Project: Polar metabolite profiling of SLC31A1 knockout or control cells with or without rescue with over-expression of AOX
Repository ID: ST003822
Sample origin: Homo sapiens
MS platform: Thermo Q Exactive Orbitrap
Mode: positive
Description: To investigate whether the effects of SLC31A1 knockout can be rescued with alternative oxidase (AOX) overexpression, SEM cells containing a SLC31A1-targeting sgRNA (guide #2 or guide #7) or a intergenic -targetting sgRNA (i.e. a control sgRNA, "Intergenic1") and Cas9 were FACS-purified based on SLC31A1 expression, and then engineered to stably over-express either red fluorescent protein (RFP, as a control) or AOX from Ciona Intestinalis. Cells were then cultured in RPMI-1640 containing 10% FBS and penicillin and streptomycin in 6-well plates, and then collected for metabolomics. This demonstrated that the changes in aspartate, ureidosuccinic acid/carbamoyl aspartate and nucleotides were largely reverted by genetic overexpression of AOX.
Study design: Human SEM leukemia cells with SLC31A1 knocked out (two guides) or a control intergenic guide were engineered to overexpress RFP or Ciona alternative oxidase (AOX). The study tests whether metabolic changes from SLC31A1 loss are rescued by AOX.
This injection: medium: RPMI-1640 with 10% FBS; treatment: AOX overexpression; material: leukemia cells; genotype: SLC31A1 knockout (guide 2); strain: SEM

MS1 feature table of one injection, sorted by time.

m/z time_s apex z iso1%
349.123 499 1.4e5 - -
384.102 499 1.3e5 - -
346.112 499 1.1e5 - -
143.045 499 1.1e5 - -
146.165 499 1.0e5 - -
205.082 499 8.7e4 - -
228.050 499 8.5e4 - -
314.097 500 1.6e5 - -
584.144 500 1.5e5 - -
288.070 500 1.2e5 - -
225.048 500 1.0e5 - -
346.123 500 8.6e4 - -
595.112 500 8.3e4 - -
186.059 500 6.8e4 - -
274.056 502 1.9e5 - -
197.056 502 1.4e5 - -
376.094 502 1.2e5 - -
191.103 502 1.2e5 - -
395.014 502 6.8e4 - -
160.133 502 6.8e4 - -
187.108 502 6.3e4 - -
348.139 503 3.1e5 - -
205.118 503 7.8e4 - -
313.150 503 5.8e4 - -
274.092 505 1.8e5 - -
512.160 505 1.3e5 - -
328.103 505 1.1e5 - -
333.059 505 1.0e5 - -
391.097 505 7.6e4 - -
412.144 505 7.1e4 - -
314.107 505 7.1e4 - -
390.059 505 6.4e4 - -
107.065 506 4.5e5 - -
78.067 506 3.5e5 - -
156.066 506 2.8e5 - -
310.112 506 2.6e5 - -
132.059 506 1.9e5 - -
124.073 506 1.1e5 - -
157.049 506 1.1e5 - -
556.148 506 1.1e5 - -
628.131 506 9.2e4 - -
263.124 506 7.9e4 - -
432.123 506 7.8e4 - -
531.156 506 7.4e4 - -
168.085 506 6.8e4 - -
174.076 508 4.0e5 - -
338.097 508 2.9e5 1 26
363.069 508 2.3e5 - -
196.073 508 2.1e5 - -
358.114 508 1.7e5 - -
88.112 508 1.2e5 - -
211.019 508 8.6e4 - -
351.138 508 8.1e4 - -
168.113 508 7.9e4 - -
446.085 508 7.5e4 - -
250.988 508 7.0e4 - -
532.132 508 6.8e4 - -
341.096 508 6.2e4 - -
218.113 509 3.7e5 - -
196.064 509 1.1e5 - -
342.128 509 9.7e4 - -
401.212 509 8.5e4 - -
138.103 509 7.9e4 - -
510.145 509 7.0e4 - -
213.160 509 6.7e4 - -
355.067 511 4.4e5 1 13
176.092 511 2.8e5 - -
524.160 511 1.6e5 - -
424.144 511 1.4e5 - -
216.098 511 9.6e4 - -
385.134 511 8.4e4 - -
288.055 511 7.8e4 - -
293.010 511 7.7e4 - -
433.330 511 5.8e4 - -
227.066 512 3.7e5 - -
244.093 512 2.4e5 - -
426.123 512 1.8e5 - -
394.132 512 1.5e5 - -
568.148 512 1.4e5 - -
364.134 512 1.3e5 - -
178.123 512 1.0e5 - -
461.358 512 8.5e4 - -
95.060 512 6.7e4 - -
144.138 512 6.5e4 - -
286.139 512 5.5e4 - -
164.091 514 3.4e5 - -
294.109 514 2.7e5 - -
164.067 514 2.0e5 - -
375.197 514 1.1e5 - -
157.074 514 9.9e4 - -
542.171 514 8.3e4 - -
143.154 514 8.2e4 - -
290.134 514 7.3e4 - -
540.156 514 7.0e4 - -
141.139 514 5.6e4 - -
135.095 515 3.7e5 - -
175.072 515 2.5e5 - -
463.088 515 1.6e5 - -
98.984 515 1.2e5 - -
280.092 517 4.4e5 - -
293.086 517 3.9e5 - -
255.109 517 2.1e5 - -
123.040 517 1.7e5 - -
251.124 518 3.9e5 - -
189.196 518 3.5e5 - -
133.074 518 1.4e5 - -
368.117 518 7.9e4 - -
259.107 520 2.9e5 - -
188.103 520 1.9e5 - -
447.111 520 1.4e5 - -
229.129 520 1.2e5 - -
86.096 520 1.1e5 - -
365.070 520 9.5e4 - -
367.037 521 2.6e5 - -
480.115 521 1.8e5 - -
431.078 521 1.6e5 - -
407.128 521 1.5e5 - -
71.073 521 1.0e5 - -
180.087 521 1.0e5 - -
378.101 521 9.2e4 - -
232.043 523 3.4e5 - -
319.063 523 3.1e5 - -
260.076 523 3.1e5 - -
368.097 523 3.0e5 - -
373.053 523 2.8e5 - -
442.127 523 2.7e5 - -
380.117 523 2.5e5 - -
320.108 523 1.8e5 - -
285.058 523 1.6e5 - -
176.055 523 1.6e5 - -
279.070 523 1.5e5 - -
315.069 523 1.5e5 - -
127.020 523 1.4e5 - -
111.092 523 1.2e5 - -
126.026 523 1.2e5 - -
320.097 523 1.2e5 - -
374.117 523 1.2e5 - -
230.078 523 1.1e5 - -
304.084 523 1.1e5 - -
377.070 523 1.0e5 - -
316.113 523 6.9e4 - -
296.097 524 3.5e5 - -
291.069 524 3.3e5 - -
168.011 524 3.2e5 - -
267.118 524 3.1e5 - -
264.071 524 2.5e5 - -
337.093 524 2.4e5 - -
333.064 524 2.4e5 - -
143.048 524 1.9e5 - -
404.128 524 1.8e5 - -
258.002 524 1.8e5 - -
318.092 524 1.7e5 - -
334.123 524 1.7e5 - -
773.069 524 1.5e5 - -
314.107 524 1.5e5 - -
611.081 524 1.4e5 - -
358.084 524 1.3e5 - -
412.097 524 1.3e5 - -
406.097 524 1.2e5 - -
197.044 524 1.1e5 - -
282.081 524 1.0e5 - -
429.124 524 9.1e4 - -
140.034 524 8.8e4 - -
119.045 524 8.3e4 - -
190.050 524 7.6e4 - -
148.004 526 3.3e5 - -
335.091 526 2.8e5 - -
304.065 526 2.5e5 - -
249.060 526 2.1e5 - -
398.031 526 2.0e5 - -
423.123 526 1.9e5 - -
307.065 526 1.6e5 - -
501.066 526 1.6e5 - -
128.034 526 1.5e5 - -
332.097 526 1.3e5 - -
424.107 526 1.3e5 - -
420.084 526 1.3e5 - -
523.047 526 1.3e5 - -
301.066 526 1.3e5 - -
192.070 526 1.2e5 - -
338.085 526 1.2e5 - -
414.059 526 1.0e5 - -
208.045 526 8.9e4 - -
237.006 527 2.6e5 - -
144.982 527 2.5e5 - -
205.082 527 2.0e5 - -
405.099 527 1.9e5 - -
312.092 527 1.8e5 - -
276.998 527 1.8e5 - -
284.097 527 1.7e5 - -
552.101 527 1.7e5 - -
201.051 527 1.6e5 - -
234.061 527 1.5e5 - -
398.128 527 1.4e5 - -
436.107 527 1.4e5 - -
146.980 527 1.2e5 - -
562.103 527 1.2e5 - -
405.207 527 1.2e5 - -
149.064 527 1.1e5 - -
131.082 527 9.4e4 - -
346.087 527 8.4e4 - -
421.108 527 8.2e4 - -
377.086 529 4.3e5 - -
368.081 529 4.0e5 - -
433.107 529 3.5e5 - -
351.009 529 3.3e5 - -
273.072 529 2.7e5 - -
261.060 529 2.3e5 - -
255.016 529 2.0e5 - -
170.045 529 1.3e5 - -
108.011 529 1.2e5 - -
113.023 529 1.1e5 - -
363.061 529 1.1e5 - -
243.050 529 1.1e5 - -
146.045 529 9.8e4 - -
350.107 529 9.7e4 - -
344.096 529 9.0e4 - -
399.011 530 3.0e5 - -
288.069 530 2.8e5 - -
206.066 530 2.7e5 - -
374.129 530 2.4e5 - -
248.035 530 2.4e5 - -
306.081 530 2.3e5 - -
394.077 530 2.0e5 - -
405.112 530 1.6e5 - -
373.036 530 1.6e5 - -
258.054 530 1.3e5 - -
101.016 530 9.6e4 - -
598.099 530 9.3e4 - -
277.074 530 9.0e4 - -
72.081 532 4.2e5 - -
324.091 532 4.1e5 - -
486.071 532 3.8e5 - -
199.021 532 3.5e5 - -
208.082 532 3.2e5 - -
97.026 532 2.6e5 - -
329.145 532 2.0e5 - -
584.067 532 2.0e5 - -
362.107 532 2.0e5 - -
87.016 532 1.5e5 - -
396.112 532 1.4e5 - -
270.054 532 1.4e5 - -
295.102 532 1.3e5 - -
390.102 532 1.3e5 - -
264.119 532 1.1e5 - -
382.041 533 4.4e5 - -
218.066 533 2.8e5 - -
370.051 533 2.1e5 - -
458.086 533 1.8e5 - -
351.042 533 1.2e5 - -
137.059 533 1.1e5 - -
442.117 533 1.1e5 - -
279.090 533 1.1e5 - -
446.085 533 1.1e5 - -
415.097 533 1.0e5 - -
138.055 533 9.7e4 - -
377.028 533 8.8e4 - -
323.060 533 6.9e4 - -
95.013 535 3.3e5 - -
292.102 535 1.9e5 - -
435.018 535 1.6e5 - -
251.113 535 1.6e5 - -
531.092 535 1.5e5 - -
170.050 535 1.3e5 - -
398.016 535 1.3e5 - -
531.156 535 1.0e5 - -
250.105 535 9.0e4 - -
96.044 535 8.7e4 - -
187.071 535 7.7e4 - -
363.091 536 3.4e5 - -
456.070 536 2.0e5 - -
112.039 536 1.6e5 - -
85.052 536 1.4e5 - -
172.153 536 1.2e5 - -
693.129 536 1.2e5 - -
303.069 536 1.1e5 - -
73.789 536 1.0e5 - -
311.108 536 1.0e5 - -
375.039 538 3.5e5 - -
339.069 538 2.5e5 - -
430.063 538 1.2e5 - -
410.072 538 1.2e5 - -
296.130 538 1.0e5 - -
460.053 538 1.0e5 - -
420.318 538 8.3e4 - -
327.007 538 7.6e4 - -
428.138 539 2.6e5 - -
314.134 539 1.8e5 - -
363.114 539 1.5e5 - -
789.123 539 1.4e5 - -
178.123 539 1.3e5 - -
345.079 539 1.2e5 - -
378.101 539 9.3e4 - -
279.049 539 7.2e4 - -
416.066 541 3.8e5 - -
385.134 541 2.6e5 - -
73.790 541 2.5e5 - -
102.128 541 1.9e5 - -
848.124 541 1.8e5 - -
381.112 541 1.6e5 - -
327.070 541 1.6e5 - -
269.099 541 1.3e5 - -
225.039 541 1.0e5 - -
130.089 542 3.9e5 - -
147.123 542 2.7e5 - -
181.097 542 2.4e5 - -
124.063 542 1.2e5 - -
434.096 542 1.1e5 - -
127.050 542 1.1e5 - -
253.104 542 9.4e4 - -
281.061 543 2.1e5 - -
429.059 543 1.7e5 - -
321.079 543 1.4e5 - -
457.129 543 1.4e5 - -
253.092 543 9.0e4 - -
361.074 543 8.5e4 - -
257.088 543 7.2e4 - -
209.044 543 6.9e4 - -
271.043 543 6.8e4 - -
525.156 545 4.5e5 - -
123.055 545 4.2e5 - -
88.039 545 3.4e5 - -
74.023 545 3.3e5 - -
157.061 545 3.0e5 - -
543.167 545 2.9e5 - -
134.058 545 2.9e5 - -
200.055 545 2.0e5 - -
420.123 545 1.8e5 - -
423.123 545 1.2e5 - -
421.334 545 1.1e5 - -
434.110 545 9.3e4 - -
299.072 545 8.9e4 - -
360.091 545 6.7e4 - -
132.102 545 6.2e4 - -
339.102 546 3.5e5 - -
492.114 546 1.8e5 - -
231.061 546 1.7e5 - -
301.113 546 1.4e5 - -
346.062 546 1.4e5 - -
214.082 546 1.4e5 - -
309.092 546 1.1e5 - -
315.079 546 1.1e5 - -
262.103 546 9.5e4 - -
190.119 546 9.1e4 - -
359.107 546 8.4e4 - -
146.980 546 8.1e4 - -
235.634 546 7.8e4 - -
150.055 546 7.6e4 - -
393.114 546 6.5e4 - -
265.111 548 2.6e5 - -
127.039 548 2.4e5 - -
365.126 548 1.3e5 - -
172.133 548 9.4e4 - -
448.119 548 8.9e4 - -
301.066 548 8.5e4 - -
323.144 548 8.3e4 - -
449.068 548 7.6e4 - -
190.071 549 4.4e5 - -
301.052 549 3.5e5 - -
410.128 549 3.4e5 - -
364.097 549 2.9e5 - -
272.088 549 2.2e5 - -
155.045 549 2.2e5 - -
403.083 549 1.5e5 - -
254.087 549 1.3e5 - -
414.123 549 1.3e5 - -
569.144 549 1.3e5 - -
329.048 549 1.2e5 - -
328.076 549 1.2e5 - -
400.096 549 1.2e5 - -
365.105 549 1.1e5 - -
146.081 549 9.2e4 - -
431.056 549 9.0e4 - -
373.074 549 8.9e4 - -
409.096 549 8.9e4 - -
382.133 549 8.5e4 - -
185.111 549 8.5e4 - -
167.034 549 8.1e4 - -
119.081 549 7.8e4 - -
338.085 549 7.8e4 - -
340.086 551 3.0e5 - -
246.108 551 2.9e5 - -
360.139 551 2.3e5 - -
316.063 551 2.1e5 - -
363.052 551 2.0e5 - -
432.123 551 1.8e5 - -
289.053 551 1.8e5 - -
473.118 551 1.6e5 - -
345.042 551 1.4e5 - -
401.069 551 1.3e5 - -
267.097 551 1.3e5 - -
241.082 551 1.0e5 - -
96.044 551 9.5e4 - -
346.123 551 7.7e4 - -
274.080 551 6.5e4 - -
224.076 552 3.9e5 - -
164.055 552 3.8e5 - -
323.107 552 3.4e5 - -
144.066 552 3.0e5 - -
407.128 552 1.2e5 - -
